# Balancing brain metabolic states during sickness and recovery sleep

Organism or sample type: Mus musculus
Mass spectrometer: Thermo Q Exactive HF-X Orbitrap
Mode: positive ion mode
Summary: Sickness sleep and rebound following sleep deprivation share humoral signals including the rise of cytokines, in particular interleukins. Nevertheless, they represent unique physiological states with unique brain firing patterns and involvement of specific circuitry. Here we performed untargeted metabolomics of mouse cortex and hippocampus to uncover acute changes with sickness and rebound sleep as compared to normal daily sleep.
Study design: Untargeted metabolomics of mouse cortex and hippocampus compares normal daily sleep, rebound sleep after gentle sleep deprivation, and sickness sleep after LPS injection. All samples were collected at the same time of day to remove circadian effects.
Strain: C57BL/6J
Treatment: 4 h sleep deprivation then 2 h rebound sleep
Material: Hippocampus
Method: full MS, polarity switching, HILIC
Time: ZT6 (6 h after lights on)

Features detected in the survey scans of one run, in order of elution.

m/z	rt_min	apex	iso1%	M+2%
136.062	14.05	2.3e6	-	-
352.881	14.05	3.1e5	-	-
352.947	14.06	4.7e5	-	-
189.134	14.06	3.0e5	-	-
98.984	14.08	1.4e6	-	-
176.989	14.08	8.3e5	-	-
176.967	14.08	8.0e5	-	-
193.994	14.08	3.4e5	-	-
130.050	14.10	3.6e6	-	-
352.988	14.10	3.2e5	-	-
104.071	14.14	5.4e6	-	-
135.101	14.14	2.9e6	-	-
132.102	14.14	2.3e6	-	-
128.107	14.16	2.0e6	-	-
173.081	14.16	7.9e5	-	-
212.089	14.16	4.5e5	-	-
136.062	14.18	2.2e6	-	-
217.998	14.20	5.6e6	4	-
176.952	14.20	7.7e5	-	-
904.770	14.20	7.6e5	16	-
194.084	14.21	3.8e6	-	-
124.097	14.21	2.3e6	-	-
176.990	14.23	7.8e5	-	-
352.923	14.23	5.2e5	-	-
176.967	14.25	9.0e5	-	-
193.993	14.25	3.4e5	-	-
176.953	14.29	7.5e5	-	-
212.090	14.29	4.1e5	-	-
122.081	14.31	2.9e6	-	-
130.050	14.31	2.8e6	-	-
193.993	14.31	3.2e5	-	-
136.062	14.33	2.4e6	-	-
212.070	14.33	4.0e5	-	-
130.050	14.36	2.7e6	-	-
176.989	14.36	7.8e5	-	-
98.984	14.38	1.5e6	-	-
114.066	14.40	3.6e6	-	-
124.087	14.40	1.5e6	-	-
217.998	14.46	6.1e6	-	-
132.102	14.46	2.3e6	-	-
176.952	14.46	7.6e5	-	-
176.951	14.50	5.6e5	-	-
130.050	14.51	2.7e6	-	-
176.990	14.51	7.6e5	-	-
135.101	14.55	2.7e6	-	-
176.967	14.55	8.3e5	-	-
98.984	14.57	1.3e6	-	-
86.060	14.57	1.3e6	-	-
114.066	14.59	3.7e6	-	-
136.062	14.63	2.0e6	-	-
176.967	14.66	8.9e5	-	-
176.991	14.66	6.1e5	-	-
212.090	14.66	4.5e5	-	-
193.993	14.66	3.7e5	-	-
130.050	14.68	3.1e6	-	-
212.089	14.72	4.2e5	-	-
114.066	14.74	3.7e6	-	-
411.917	14.74	4.4e5	-	-
135.102	14.76	2.5e6	-	-
136.062	14.76	2.3e6	-	-
176.991	14.76	7.6e5	-	-
193.993	14.76	3.3e5	-	-
212.121	14.76	3.3e5	-	-
104.071	14.80	5.2e6	-	-
212.090	14.80	4.5e5	-	-
176.966	14.85	7.8e5	-	-
176.953	14.89	8.3e5	-	-
352.879	14.91	3.2e5	-	-
98.984	14.93	1.3e6	-	-
394.891	14.96	8.2e5	-	-
176.990	14.96	7.9e5	-	-
352.988	14.96	3.4e5	-	-
552.844	14.98	2.0e6	8	-
86.060	14.98	1.1e6	-	-
176.977	14.98	4.5e5	-	-
132.102	15.02	2.5e6	-	-
130.050	15.04	2.5e6	-	-
212.089	15.04	4.1e5	-	-
193.993	15.06	3.0e5	-	-
176.990	15.08	8.1e5	-	-
352.922	15.08	4.0e5	-	-
213.095	15.10	3.4e5	-	-
194.084	15.11	4.4e6	-	-
114.066	15.11	3.8e6	-	-
122.081	15.11	2.9e6	-	-
132.102	15.11	2.4e6	-	-
176.952	15.11	7.6e5	-	-
86.060	15.17	1.2e6	-	-
104.071	15.19	6.0e6	-	-
122.081	15.19	3.0e6	-	-
135.101	15.19	2.9e6	-	-
171.113	15.19	2.8e6	-	-
132.102	15.19	2.7e6	-	-
136.062	15.19	2.3e6	-	-
124.097	15.19	2.1e6	-	-
130.050	15.21	2.6e6	-	-
176.953	15.21	7.4e5	-	-
212.071	15.21	3.8e5	-	-
176.976	15.23	7.3e5	-	-
176.966	15.28	7.9e5	-	-
352.922	15.28	4.5e5	-	-
193.993	15.28	3.3e5	-	-
98.984	15.30	1.2e6	-	-
236.938	15.34	3.2e5	-	-
235.966	15.36	5.2e5	-	-
352.948	15.38	3.7e5	-	-
194.084	15.40	4.3e6	-	-
194.000	15.40	6.8e5	-	-
212.090	15.40	3.7e5	-	-
104.070	15.43	4.5e6	-	-
135.101	15.49	2.8e6	-	-
124.087	15.49	1.4e6	-	-
176.951	15.53	6.1e5	-	-
352.925	15.53	2.9e5	-	-
176.991	15.55	7.5e5	-	-
194.003	15.55	2.9e5	-	-
118.086	15.56	6.5e6	-	-
98.984	15.56	1.3e6	-	-
114.066	15.58	3.9e6	-	-
176.967	15.58	6.7e5	-	-
86.060	15.60	1.2e6	-	-
176.989	15.60	6.6e5	-	-
214.927	15.60	4.8e5	-	-
193.993	15.60	3.0e5	-	-
217.998	15.62	5.3e6	-	-
212.090	15.62	4.2e5	-	-
135.102	15.66	2.8e6	-	-
550.880	15.68	4.3e6	4	4
726.845	15.68	1.6e6	-	-
574.826	15.68	5.4e5	-	-
902.809	15.68	4.9e5	-	-
212.101	15.70	3.8e5	-	-
212.090	15.70	3.4e5	-	-
104.071	15.71	5.0e6	-	-
572.862	15.71	3.6e6	4	-
132.102	15.71	2.4e6	-	-
748.827	15.71	1.3e6	-	-
924.791	15.71	4.8e5	-	-
946.772	15.71	4.0e5	-	-
396.899	15.73	6.2e6	2	2
594.844	15.73	2.4e6	-	-
770.809	15.73	9.5e5	-	-
792.790	15.73	9.3e5	-	-
968.754	15.73	3.2e5	-	-
418.881	15.75	4.3e6	-	-
122.081	15.75	2.8e6	-	-
616.826	15.75	1.7e6	-	-
814.773	15.75	6.4e5	-	-
836.754	15.75	5.7e5	-	-
116.082	15.75	3.9e5	-	-
440.863	15.77	3.8e6	-	-
462.845	15.77	3.4e6	-	-
638.808	15.77	1.7e6	-	-
682.772	15.77	1.5e6	-	-
660.790	15.77	1.4e6	-	-
858.737	15.77	4.4e5	-	-
880.718	15.77	4.4e5	-	-
902.700	15.77	4.4e5	-	-
704.755	15.77	4.1e5	-	-
484.827	15.79	1.4e6	-	-
546.827	15.79	8.5e5	-	-
506.809	15.79	6.2e5	-	-
590.791	15.79	5.9e5	-	-
568.809	15.79	4.4e5	-	-
766.755	15.79	4.4e5	-	-
630.809	15.79	4.2e5	-	-
286.881	15.81	4.2e6	-	-
392.845	15.81	2.1e6	-	-
696.755	15.81	3.9e5	-	-
454.845	15.81	3.8e5	-	-
432.863	15.81	3.7e5	-	-
600.828	15.81	3.3e5	-	-
736.773	15.81	3.1e5	-	-
432.837	15.83	1.2e6	-	-
560.809	15.83	6.5e5	-	-
684.810	15.83	5.1e5	-	-
498.809	15.83	4.9e5	-	-
644.792	15.83	4.7e5	-	-
582.791	15.83	4.5e5	-	-
538.827	15.83	4.4e5	-	-
516.846	15.83	4.3e5	-	-
688.755	15.83	4.2e5	-	-
622.810	15.83	3.8e5	-	-
476.827	15.83	3.6e5	-	-
666.774	15.85	5.3e5	-	-
538.802	15.85	4.6e5	-	-
647.837	15.85	3.6e5	-	-
604.773	15.85	3.4e5	-	-
689.828	15.85	3.3e5	-	-
711.810	15.85	3.2e5	-	-
202.924	15.87	4.0e5	-	-
742.811	15.87	3.3e5	-	-
128.965	15.88	2.0e6	-	-
472.828	15.88	3.4e5	-	-
795.792	15.88	3.2e5	-	-
700.819	15.88	3.1e5	-	-
208.938	15.90	3.8e6	-	-
261.961	15.90	9.7e5	-	-
822.794	15.90	5.0e5	-	-
663.847	15.92	7.5e5	-	-
658.828	15.92	3.3e5	-	-
853.794	15.92	3.2e5	-	-
616.838	15.92	3.2e5	-	-
234.077	15.94	2.7e6	8	5
654.829	15.94	1.4e6	-	-
393.864	15.94	7.6e5	-	-
705.838	15.94	7.0e5	-	-
435.855	15.94	5.7e5	-	-
578.846	15.94	5.1e5	-	-
212.033	15.94	5.0e5	-	-
747.829	15.94	4.9e5	-	-
612.838	15.94	4.8e5	-	-
842.802	15.94	4.7e5	-	-
623.828	15.94	4.0e5	-	-
780.802	15.94	3.6e5	-	-
864.784	15.94	3.5e5	-	-
625.788	15.94	3.3e5	-	-
669.819	15.94	3.2e5	-	-
837.784	15.94	3.2e5	-	-
212.936	15.96	4.3e6	-	-
541.819	15.96	6.8e5	-	-
370.863	15.96	6.4e5	-	-
720.774	15.96	6.2e5	-	-
698.767	15.96	5.9e5	-	-
895.785	15.96	5.1e5	-	-
764.738	15.96	4.8e5	-	-
499.828	15.96	4.7e5	-	-
906.775	15.96	4.5e5	-	-
354.895	15.96	4.3e5	-	-
360.878	15.96	4.3e5	-	-
844.775	15.96	4.1e5	-	-
326.899	15.96	4.1e5	-	-
804.757	15.96	4.0e5	-	-
605.792	15.96	3.9e5	-	-
104.008	15.96	3.8e5	-	-
283.943	15.96	3.6e5	-	-
742.757	15.96	3.4e5	-	-
696.820	15.96	3.4e5	-	-
634.819	15.96	3.4e5	-	-
420.867	15.96	3.3e5	-	-
398.885	15.96	3.3e5	-	-
583.811	15.96	3.0e5	-	-
264.899	15.98	6.5e6	-	-
208.938	15.98	6.3e6	-	-
486.838	15.98	6.2e6	5	-
358.918	15.98	5.4e6	6	-
106.972	15.98	4.9e6	-	-
380.900	15.98	4.8e6	5	-
552.810	15.98	4.8e6	7	4
105.042	15.98	4.8e6	5	-
526.883	15.98	3.8e6	9	6
424.864	15.98	3.4e6	5	-
252.928	15.98	2.8e6	-	-
402.882	15.98	2.8e6	6	-
326.873	15.98	2.5e6	-	-
486.864	15.98	2.3e6	-	-
592.803	15.98	2.2e6	-	-
548.865	15.98	2.1e6	7	-
632.847	15.98	2.0e6	-	-
464.882	15.98	1.5e6	-	-
530.828	15.98	1.5e6	-	-
716.829	15.98	1.4e6	-	-
570.847	15.98	1.4e6	11	-
508.846	15.98	1.4e6	-	-
610.865	15.98	1.3e6	-	-
636.792	15.98	1.2e6	-	-
614.810	15.98	1.1e6	-	-
358.892	15.98	1.1e6	-	-
694.847	15.98	1.0e6	-	-
800.811	15.98	9.8e5	21	-
314.902	15.98	9.3e5	-	-
676.811	15.98	8.7e5	-	-
147.998	15.98	8.1e5	-	-
621.856	15.98	8.1e5	23	-
674.838	15.98	8.0e5	-	-
698.792	15.98	7.8e5	-	-
348.881	15.98	7.5e5	-	-
738.811	15.98	7.3e5	-	-
579.865	15.98	7.2e5	-	-
884.794	15.98	6.8e5	-	-
494.864	15.98	6.5e5	-	-
157.084	15.98	5.9e5	-	-
778.830	15.98	5.5e5	-	-
581.837	15.98	4.7e5	-	-
656.802	15.98	4.5e5	-	-
68.726	15.98	4.2e5	-	-
497.855	15.98	3.8e5	-	-
466.855	15.98	3.8e5	-	-
789.820	15.98	3.7e5	-	-
665.819	15.98	3.6e5	-	-
68.727	15.98	3.4e5	-	-
537.874	15.98	3.4e5	-	-
528.855	15.98	3.2e5	-	-
572.806	15.98	3.0e5	-	-
658.774	16.00	2.1e6	-	-
442.901	16.00	1.5e6	-	-
592.828	16.00	1.3e6	-	-
590.856	16.00	8.3e5	-	-
758.820	16.00	7.9e5	-	-
466.842	16.00	6.7e5	-	-
685.829	16.00	6.3e5	-	-
643.838	16.00	6.1e5	-	-
769.811	16.00	6.0e5	-	-
727.820	16.00	5.5e5	-	-
539.846	16.00	5.0e5	-	-
559.856	16.00	5.0e5	-	-
519.837	16.00	4.6e5	-	-
601.847	16.00	4.6e5	-	-
413.860	16.00	4.4e5	-	-
782.775	16.00	4.4e5	-	-
517.864	16.00	3.8e5	-	-
760.793	16.00	3.8e5	-	-
234.946	16.00	3.7e5	-	-
707.811	16.00	3.6e5	-	-
753.801	16.00	3.0e5	-	-
410.881	16.01	7.1e5	-	-
168.928	16.01	5.1e5	-	-
811.802	16.01	4.1e5	-	-
550.837	16.01	3.5e5	-	-
826.739	16.01	3.2e5	-	-
128.957	16.03	1.1e6	-	-
168.942	16.03	4.8e5	-	-
282.909	16.03	3.9e5	-	-
234.890	16.03	3.2e5	-	-
78.956	16.05	2.8e6	-	-
568.784	16.07	9.2e5	-	-
128.941	16.07	8.6e5	-	-
356.856	16.09	3.3e6	-	-
396.848	16.09	2.4e6	-	-
462.820	16.09	1.7e6	-	-
334.874	16.09	1.0e6	-	-
502.812	16.09	9.6e5	-	-
84.911	16.09	9.0e5	-	-
290.910	16.09	8.4e5	-	-
542.857	16.09	5.5e5	-	-
396.874	16.09	5.4e5	-	-
608.777	16.09	4.2e5	-	-
418.856	16.09	3.9e5	-	-
440.838	16.09	3.5e5	-	-
564.839	16.09	3.2e5	-	-
674.748	16.09	3.0e5	-	-
546.802	16.09	3.0e5	-	-
290.884	16.11	5.9e6	-	-
478.794	16.11	1.0e6	-	-
312.892	16.11	9.4e5	-	-
302.855	16.11	8.9e5	-	-
224.912	16.11	6.6e5	-	-
252.890	16.11	6.6e5	-	-
186.918	16.11	5.9e5	-	-
228.910	16.11	5.7e5	-	-
518.786	16.11	5.5e5	-	-
584.758	16.11	5.4e5	-	-
374.892	16.11	5.4e5	-	-
342.847	16.11	5.1e5	-	-
268.902	16.11	5.0e5	-	-
408.819	16.11	4.1e5	-	-
292.882	16.11	3.2e5	-	-
306.858	16.13	3.2e6	-	-
258.891	16.13	2.2e6	-	-
372.830	16.13	1.9e6	-	-
280.873	16.13	1.7e6	-	-
412.822	16.13	1.3e6	-	-
494.768	16.13	7.7e5	-	-
350.848	16.13	5.5e5	-	-
558.830	16.13	4.1e5	-	-
308.856	16.13	4.0e5	-	-
534.760	16.13	3.4e5	-	-
266.865	16.14	5.2e6	-	-
388.803	16.14	1.5e6	-	-
428.796	16.14	9.7e5	-	-
268.864	16.14	6.4e5	-	-
328.866	16.14	6.4e5	-	-
318.829	16.14	6.0e5	-	-
510.742	16.14	5.3e5	-	-
244.884	16.14	4.8e5	-	-
358.821	16.14	4.1e5	-	-
282.839	16.16	4.9e6	-	-
236.909	16.16	4.6e6	-	-
322.832	16.16	2.3e6	-	-
122.945	16.16	1.7e6	-	-
80.954	16.16	1.4e6	-	-
404.777	16.16	1.2e6	-	-
296.847	16.16	1.2e6	-	-
284.837	16.16	8.3e5	-	-
202.892	16.16	8.0e5	-	-
306.884	16.16	7.0e5	-	-
444.770	16.16	6.7e5	-	-
344.840	16.16	6.2e5	-	-
366.822	16.16	4.3e5	-	-
324.830	16.16	4.2e5	-	-
526.716	16.16	4.0e5	-	-
374.795	16.16	3.3e5	-	-
590.778	16.16	3.2e5	-	-
96.928	16.18	6.5e6	-	-
252.883	16.18	5.1e6	-	-
274.865	16.18	2.2e6	-	-
338.806	16.18	1.8e6	-	-
382.795	16.18	6.8e5	-	-
460.744	16.18	5.5e5	-	-
340.804	16.18	5.0e5	-	-
